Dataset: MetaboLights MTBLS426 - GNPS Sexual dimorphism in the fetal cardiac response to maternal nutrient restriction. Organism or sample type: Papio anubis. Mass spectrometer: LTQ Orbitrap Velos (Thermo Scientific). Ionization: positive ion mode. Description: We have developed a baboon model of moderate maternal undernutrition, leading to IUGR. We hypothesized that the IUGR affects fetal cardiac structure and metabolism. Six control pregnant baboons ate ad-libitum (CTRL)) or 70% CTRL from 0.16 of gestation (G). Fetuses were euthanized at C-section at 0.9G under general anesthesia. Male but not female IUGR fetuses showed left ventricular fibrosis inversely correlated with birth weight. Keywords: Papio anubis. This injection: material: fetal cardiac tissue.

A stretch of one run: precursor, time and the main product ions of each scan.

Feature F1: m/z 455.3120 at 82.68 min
MAIN PEAKS: 193.1460 213.0990 259.2316 283.3188 329.2952 341.3137 371.1722 395.3104 396.4419 397.2544 413.3531 419.4744 420.2443 423.9967 427.3634 437.4280 438.3630 447.3598. OTHER PEAKS: 199.0189 239.0944 325.2893 335.0149 351.2060 367.1229 370.1227 381.3874 411.3183 438.9953.

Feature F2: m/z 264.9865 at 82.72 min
MAIN PEAKS: 222.9763 223.9778 224.9787 264.9862. OTHER PEAKS: 207.0027 221.9921.

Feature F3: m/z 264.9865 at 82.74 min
MAIN PEAKS: 132.0943 177.1302 181.0657 204.8440 223.2021 247.1659. OTHER PEAKS: 97.0674 104.9857 123.1607 149.0931 155.0226 167.0366 189.2122 207.1367 218.0670 229.1248 246.2314 248.1357.

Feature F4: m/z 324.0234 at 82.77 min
MAIN PEAKS: 222.9761 264.0027 264.9865.

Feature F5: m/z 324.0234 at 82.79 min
MAIN PEAKS: 123.0979 179.0522 180.0576 210.1613 220.2381 226.0946 253.2874 263.1198 264.1375 264.9398 266.2382 278.1640 281.1997 282.1143 283.0804 305.3727 306.2281 307.1425. OTHER PEAKS: 71.0031 109.0156 137.1522 144.0798 145.0265 178.0307 192.0885 224.8911 261.1403 267.0121.

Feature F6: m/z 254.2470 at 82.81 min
MAIN PEAKS: 83.0662 84.0380 100.0711 108.0916 124.0770 127.1528 142.0836 152.1649 153.0952 154.1349 158.1054 167.1536 170.1654 173.1149 180.2286 186.9532 195.2352 196.2256 208.2121 211.9158 212.9069 219.2264 222.2160 226.1592 237.2105. OTHER PEAKS: 120.0924 129.0855 179.2105.

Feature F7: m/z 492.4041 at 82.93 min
MAIN PEAKS: 205.0063 270.2194 330.1517 355.3103 366.2757 405.1693 407.2678 431.9503 433.3040 434.2926 435.3041 436.4591 447.4899 448.2289 464.5401 474.4408 475.3974 484.1269. OTHER PEAKS: 167.9906 235.1609 252.1324 311.2862 325.2722 332.9128 411.1648 449.6827 450.3546 451.3174.

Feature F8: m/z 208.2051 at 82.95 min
MAIN PEAKS: 208.2057. OTHER PEAKS: 166.0865.

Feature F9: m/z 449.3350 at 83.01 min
MAIN PEAKS: 99.0309 141.0905 142.1458 143.1555 289.1500 290.2850 291.2161 309.3044 389.3042 391.2126 431.5019 432.3604. OTHER PEAKS: 85.0783 179.0603 221.0862 267.2062 308.3585 319.2875 345.1814 361.3159 362.3702 365.1198 375.4427 383.4742 407.4253 421.3485.

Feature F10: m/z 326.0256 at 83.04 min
MAIN PEAKS: 183.2052 266.0416 267.0971 291.2186 294.0989 308.3851 309.2506. OTHER PEAKS: 169.1078 199.9075 238.2000 251.2711 252.1776 265.2341 268.0663 269.2830 270.1897 280.2135.

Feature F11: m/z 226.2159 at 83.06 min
MAIN PEAKS: 72.0623 123.1246 136.0322 141.1406 164.1769 166.0659 180.0951 180.9810 184.1369 184.9667 193.1960 197.0956 203.0044 208.1325 209.1357. OTHER PEAKS: 59.0838 98.0380 140.0491 179.1077.

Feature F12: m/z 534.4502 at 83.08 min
MAIN PEAKS: 237.2134 362.0754 439.4079 449.0145 452.9102 473.2605 474.4442 475.4101 476.4047 477.2279 492.5452 498.4904 516.5697 517.5377 526.3926. OTHER PEAKS: 163.0983 197.1301 256.2488 267.2218 306.2368 309.3409 320.3973 352.9587 415.9879 450.1657 451.2670 462.4820 471.2422.
